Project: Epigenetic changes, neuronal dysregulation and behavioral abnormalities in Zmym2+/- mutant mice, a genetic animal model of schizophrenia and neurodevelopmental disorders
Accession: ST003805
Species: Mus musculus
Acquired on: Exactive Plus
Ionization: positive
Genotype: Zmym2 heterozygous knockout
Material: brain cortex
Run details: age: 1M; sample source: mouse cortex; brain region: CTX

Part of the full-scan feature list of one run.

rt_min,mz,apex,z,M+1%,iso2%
8.94,850.556,5.5e5,-,-,-
8.95,400.272,5.2e5,-,-,-
8.95,844.537,4.4e5,-,-,-
8.96,732.556,3.2e5,-,-,-
8.97,753.589,4.8e5,-,-,-
8.97,701.532,3.1e5,-,-,-
8.97,264.269,2.4e5,-,-,-
8.98,790.537,5.5e5,-,-,-
8.98,747.514,4.8e5,-,-,-
8.98,605.510,4.0e5,-,-,-
8.98,530.530,3.7e5,-,-,-
8.98,757.554,4.3e5,-,-,-
8.98,770.510,3.9e5,-,-,-
8.99,624.605,5.6e5,1,54,-
8.99,604.507,5.5e5,-,-,-
8.99,807.574,4.9e5,-,-,-
8.99,859.529,4.6e5,-,-,-
8.99,822.602,4.2e5,-,-,-
8.99,577.518,3.0e5,-,-,-
8.99,789.547,2.8e5,-,-,-
8.99,842.570,2.6e5,-,-,-
8.99,339.290,1.7e5,-,-,-
9.00,755.602,3.7e5,-,-,-
9.00,819.609,5.5e5,-,-,-
9.00,778.564,2.7e5,-,-,-
9.01,860.616,6.4e5,-,-,-
9.01,798.600,3.6e5,1,66,-
9.01,584.525,3.0e5,-,-,-
9.01,654.332,2.8e5,-,-,-
9.01,548.506,1.9e5,-,-,-
9.02,941.561,2.1e5,-,-,-
9.02,537.536,3.5e5,-,-,-
9.02,872.556,2.2e5,-,-,-
9.03,796.045,2.9e5,-,-,-
9.03,835.499,2.5e5,-,-,-
9.03,341.306,1.5e5,-,-,-
9.04,812.029,5.2e5,-,-,-
9.04,754.620,6.6e5,1,36,-
9.04,404.236,2.1e5,-,-,-
9.04,835.538,3.6e5,-,-,-
